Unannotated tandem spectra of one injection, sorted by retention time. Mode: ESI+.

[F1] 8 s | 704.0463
602.028 <9>; 622.029 <5>; 644.010 <100>; 645.016 <14>

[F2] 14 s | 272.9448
80.949 <35>; 90.979 <16>; 104.994 <86>; 116.993 <16>; 118.085 <6>; 135.004 <11>; 140.071 <7>; 156.043 <8>; 165.013 <8>; 203.054 <28>; 214.007 <100>; 215.013 <8>; 232.023 <5>

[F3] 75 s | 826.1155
188.072 <31>; 189.071 <2>; 203.053 <4>; 205.098 <16>; 206.099 <2>; 622.029 <100>; 623.032 <13>; 624.035 <3>

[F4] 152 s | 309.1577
129.027 <44>; 151.039 <29>; 169.052 <8>; 173.053 <25>; 181.049 <62>; 188.051 <6>; 203.074 <7>; 225.075 <83>; 226.080 <18>; 231.064 <27>; 242.059 <8>; 259.023 <7>; 260.069 <20>; 269.082 <6>; 275.059 <11>; 275.091 <100>; 276.095 <12>; 280.120 <6>

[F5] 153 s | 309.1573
104.109 <7>; 129.027 <39>; 146.036 <7>; 151.039 <32>; 169.047 <8>; 173.054 <26>; 181.050 <79>; 203.067 <8>; 215.069 <6>; 225.076 <100>; 226.080 <12>; 231.065 <32>; 232.066 <7>; 242.061 <10>; 260.064 <22>; 275.091 <98>; 276.097 <29>; 280.123 <13>

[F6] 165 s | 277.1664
117.037 <5>; 119.050 <8>; 145.029 <35>; 147.045 <41>; 149.060 <6>; 177.055 <68>; 178.057 <4>; 206.057 <10>; 221.038 <4>; 221.080 <100>

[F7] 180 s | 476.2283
145.028 <3>; 177.054 <11>; 221.081 <100>; 222.085 <13>; 417.154 <5>

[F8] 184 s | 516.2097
129.101 <2>; 135.044 <19>; 136.058 <2>; 148.062 <33>; 149.067 <3>; 153.056 <2>; 160.063 <3>; 185.082 <1>; 202.110 <12>; 220.119 <24>; 221.122 <3>; 516.210 <100>

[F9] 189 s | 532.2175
181.049 <5>; 225.076 <22>; 231.065 <10>; 265.087 <5>; 275.055 <21>; 275.090 <6>; 304.059 <10>; 319.082 <81>; 320.085 <12>; 325.106 <5>; 351.085 <6>; 383.112 <6>; 411.108 <11>; 429.119 <5>; 473.144 <100>; 474.147 <27>; 475.152 <5>; 532.218 <17>

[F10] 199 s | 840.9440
101.071 <6>; 226.118 <11>; 243.107 <14>; 323.137 <9>; 340.161 <100>; 341.164 <11>; 342.164 <6>; 467.261 <6>; 468.215 <5>; 563.333 <5>; 718.397 <6>; 718.902 <5>; 732.910 <17>; 733.409 <12>; 733.906 <9>; 806.415 <11>; 807.415 <6>; 822.940 <6>

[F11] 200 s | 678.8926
84.045 <6>; 101.070 <8>; 198.125 <10>; 226.082 <11>; 226.119 <28>; 243.109 <27>; 256.174 <9>; 323.136 <11>; 339.205 <8>; 340.161 <100>; 341.162 <17>; 356.229 <7>; 450.219 <8>; 467.265 <10>; 523.368 <11>; 524.373 <8>; 551.366 <35>; 552.370 <14>

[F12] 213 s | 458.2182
137.061 <4>; 217.104 <4>; 245.100 <4>; 276.074 <3>; 277.087 <6>; 305.116 <4>; 307.093 <3>; 309.111 <13>; 321.109 <3>; 366.110 <10>; 369.133 <25>; 370.132 <5>; 381.134 <100>; 382.137 <24>; 383.138 <4>; 399.143 <45>; 400.150 <8>; 458.220 <5>

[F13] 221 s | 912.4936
84.044 <4>; 226.117 <9>; 229.155 <100>; 230.158 <17>; 258.106 <4>; 340.158 <6>; 355.160 <7>; 388.746 <4>; 467.262 <4>; 483.214 <9>; 509.315 <4>; 509.815 <5>; 551.364 <6>; 552.367 <3>; 554.308 <4>; 582.286 <7>; 622.036 <3>; 889.570 <3>

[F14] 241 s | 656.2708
70.068 <5>; 147.048 <5>; 151.041 <5>; 175.040 <5>; 179.071 <9>; 195.066 <100>; 196.066 <7>; 207.064 <29>; 403.138 <6>; 597.194 <6>; 598.198 <5>; 656.269 <16>

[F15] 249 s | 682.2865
147.045 <9>; 177.056 <3>; 179.071 <13>; 207.065 <32>; 208.068 <2>; 221.081 <100>; 222.085 <12>; 403.139 <4>; 623.215 <11>; 624.218 <5>; 682.288 <15>

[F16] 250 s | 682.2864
147.045 <13>; 175.036 <5>; 177.058 <4>; 179.069 <10>; 207.065 <33>; 208.068 <6>; 221.081 <100>; 222.085 <10>; 223.089 <3>; 403.135 <3>; 623.212 <14>; 624.217 <5>; 682.289 <15>

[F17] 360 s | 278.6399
86.099 <29>; 98.984 <11>; 104.108 <33>; 110.975 <9>; 112.990 <10>; 125.000 <82>; 131.003 <10>; 136.930 <11>; 154.942 <20>; 162.947 <13>; 172.952 <18>; 180.959 <16>; 181.029 <19>; 184.074 <100>; 190.963 <23>; 198.970 <26>; 216.978 <26>; 240.097 <35>

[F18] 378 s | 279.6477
86.098 <20>; 104.108 <17>; 112.992 <8>; 125.000 <60>; 131.003 <10>; 136.933 <12>; 149.012 <8>; 154.942 <14>; 162.948 <8>; 166.065 <7>; 172.952 <13>; 180.958 <15>; 181.027 <13>; 184.074 <100>; 190.963 <12>; 198.968 <15>; 216.979 <22>; 240.100 <35>

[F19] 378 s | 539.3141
86.098 <14>; 95.087 <5>; 104.107 <15>; 109.102 <4>; 146.982 <100>; 164.993 <7>; 184.075 <6>; 212.053 <4>; 240.100 <20>; 337.206 <7>; 337.274 <86>; 338.277 <13>; 359.256 <7>; 371.181 <6>; 473.199 <7>; 483.248 <66>; 484.254 <9>; 539.315 <11>

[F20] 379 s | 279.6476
86.098 <23>; 98.984 <8>; 104.108 <22>; 125.000 <61>; 131.002 <10>; 136.931 <12>; 149.012 <10>; 154.942 <12>; 162.948 <10>; 172.953 <17>; 180.959 <14>; 181.026 <17>; 184.074 <100>; 185.077 <8>; 190.963 <8>; 198.967 <16>; 216.978 <26>; 240.100 <30>

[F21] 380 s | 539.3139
81.071 <4>; 86.098 <17>; 104.107 <16>; 146.983 <100>; 164.992 <10>; 184.074 <32>; 212.053 <6>; 240.102 <13>; 337.205 <5>; 337.274 <71>; 338.277 <8>; 359.255 <5>; 371.180 <6>; 371.674 <4>; 473.201 <7>; 483.248 <54>; 484.254 <12>; 539.314 <9>

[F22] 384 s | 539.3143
86.098 <7>; 104.108 <54>; 105.111 <2>; 146.982 <17>; 184.074 <6>; 240.100 <3>; 337.205 <6>; 337.274 <16>; 338.277 <2>; 439.222 <2>; 473.198 <8>; 483.249 <100>; 484.252 <15>; 502.263 <3>; 502.330 <11>; 503.333 <3>; 509.779 <3>; 539.316 <6>

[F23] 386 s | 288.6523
81.072 <11>; 86.098 <32>; 93.071 <14>; 104.108 <29>; 125.001 <29>; 172.953 <10>; 181.025 <18>; 184.074 <73>; 188.925 <28>; 196.932 <26>; 214.940 <56>; 237.992 <16>; 240.100 <21>; 252.958 <12>; 256.005 <100>; 257.008 <11>; 270.966 <20>; 274.014 <24>

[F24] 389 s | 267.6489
86.099 <17>; 98.985 <11>; 104.108 <25>; 112.992 <14>; 118.921 <11>; 125.001 <53>; 131.003 <13>; 136.931 <13>; 154.941 <24>; 172.951 <22>; 180.958 <28>; 181.028 <11>; 184.073 <100>; 190.962 <13>; 198.969 <36>; 216.979 <32>; 228.973 <7>; 240.100 <27>

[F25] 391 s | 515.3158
86.098 <8>; 104.108 <29>; 125.000 <12>; 146.983 <41>; 164.991 <3>; 184.074 <100>; 240.099 <2>; 313.275 <34>; 314.276 <4>; 459.249 <27>; 460.259 <3>; 502.335 <3>

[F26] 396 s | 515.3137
86.098 <6>; 104.108 <51>; 146.982 <16>; 184.074 <6>; 216.979 <2>; 240.100 <4>; 313.274 <22>; 314.279 <3>; 415.222 <2>; 449.200 <3>; 459.249 <100>; 460.252 <15>; 478.260 <3>; 478.330 <12>; 479.331 <3>; 485.777 <4>; 486.279 <2>; 515.315 <6>

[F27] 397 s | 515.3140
86.098 <8>; 104.108 <61>; 146.982 <17>; 184.073 <9>; 212.053 <2>; 216.979 <2>; 240.099 <3>; 313.275 <23>; 314.279 <4>; 449.198 <3>; 459.249 <100>; 460.251 <14>; 478.261 <3>; 478.331 <13>; 479.336 <3>; 485.780 <5>; 486.278 <3>; 515.315 <6>

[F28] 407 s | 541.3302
86.098 <8>; 104.108 <44>; 146.982 <13>; 184.074 <11>; 293.059 <2>; 337.209 <3>; 339.290 <16>; 441.241 <3>; 475.211 <4>; 485.264 <69>; 486.270 <12>; 504.279 <2>; 504.345 <7>; 511.792 <2>; 522.356 <3>; 538.819 <4>; 539.320 <100>; 541.326 <14>

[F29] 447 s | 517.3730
104.108 <4>; 184.075 <33>; 517.371 <100>

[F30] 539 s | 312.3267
88.077 <16>; 312.325 <100>

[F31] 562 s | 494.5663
184.889 <5>; 270.314 <3>; 494.567 <100>

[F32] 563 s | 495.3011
184.075 <10>; 184.888 <9>; 495.298 <100>

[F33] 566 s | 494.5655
184.890 <6>; 494.566 <100>

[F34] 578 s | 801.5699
117.092 <100>; 157.107 <45>; 175.137 <44>; 389.256 <49>; 409.269 <48>; 438.288 <65>; 447.288 <55>; 467.811 <50>; 496.828 <37>; 497.332 <43>; 505.332 <47>; 525.353 <59>; 525.847 <46>; 563.377 <47>; 583.895 <42>; 612.418 <47>; 737.500 <42>; 795.545 <67>

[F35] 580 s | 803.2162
117.091 <7>; 186.125 <12>; 215.144 <7>; 380.753 <7>; 409.270 <8>; 409.775 <8>; 438.285 <9>; 447.302 <8>; 467.307 <12>; 496.333 <16>; 525.357 <11>; 525.851 <8>; 554.375 <8>; 612.416 <7>; 621.421 <16>; 737.516 <8>; 795.543 <8>; 803.223 <100>

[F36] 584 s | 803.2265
117.092 <11>; 157.105 <7>; 186.124 <10>; 409.265 <12>; 438.289 <17>; 447.291 <8>; 467.310 <17>; 467.810 <13>; 496.324 <8>; 505.333 <10>; 525.356 <9>; 554.378 <7>; 554.875 <9>; 583.388 <10>; 612.415 <8>; 621.423 <10>; 679.454 <10>; 803.226 <100>

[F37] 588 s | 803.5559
157.105 <10>; 233.176 <10>; 342.216 <11>; 409.266 <15>; 438.289 <22>; 438.790 <12>; 467.302 <14>; 467.811 <10>; 496.332 <9>; 505.338 <15>; 525.354 <19>; 554.372 <17>; 554.885 <10>; 583.392 <9>; 641.440 <9>; 679.457 <9>; 795.549 <10>; 803.557 <100>

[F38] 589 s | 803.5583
87.045 <10>; 117.091 <7>; 380.246 <8>; 409.269 <11>; 438.286 <17>; 447.292 <12>; 467.307 <25>; 496.331 <25>; 505.339 <9>; 525.357 <10>; 525.852 <9>; 554.369 <8>; 554.873 <8>; 563.376 <12>; 583.900 <8>; 612.922 <11>; 737.508 <9>; 803.559 <100>

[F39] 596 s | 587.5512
184.892 <2>; 587.549 <100>

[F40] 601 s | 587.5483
587.549 <100>; 587.686 <1>

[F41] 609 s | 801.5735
117.091 <100>; 175.134 <67>; 186.124 <54>; 380.249 <46>; 409.272 <34>; 438.290 <52>; 438.791 <43>; 467.313 <91>; 496.331 <71>; 496.836 <56>; 505.336 <47>; 554.376 <37>; 554.880 <42>; 583.897 <37>; 679.458 <38>; 680.464 <38>; 737.503 <51>; 795.545 <38>

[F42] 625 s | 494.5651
184.069 <4>; 494.566 <100>

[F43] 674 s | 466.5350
90.980 <4>; 129.987 <11>; 135.003 <3>; 197.976 <4>; 466.536 <100>

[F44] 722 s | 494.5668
90.978 <8>; 158.963 <9>; 226.954 <8>; 494.566 <100>

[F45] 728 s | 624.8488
90.978 <3>; 158.965 <8>; 216.923 <12>; 218.920 <3>; 226.952 <23>; 352.896 <2>; 477.988 <3>; 540.005 <9>; 558.016 <4>; 622.029 <100>; 623.031 <18>

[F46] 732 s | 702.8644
90.978 <8>; 158.965 <25>; 226.951 <100>; 294.940 <4>; 296.866 <2>; 362.929 <13>; 430.912 <5>

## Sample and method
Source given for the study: food metagenome
Instrument: maXis
Study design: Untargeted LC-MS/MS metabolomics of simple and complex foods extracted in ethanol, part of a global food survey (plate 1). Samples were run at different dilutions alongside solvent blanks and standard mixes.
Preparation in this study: Foods extracted in ethanol; C18 reversed-phase UHPLC on a Bruker maXis Impact, positive polarity LC-MS/MS.
Run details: extract: ethanol; material: food; dose: 10x dilution; method: C18 RP-UHPLC, positive mode, maXis Impact
Data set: FOOD Project - Plate 1
Repository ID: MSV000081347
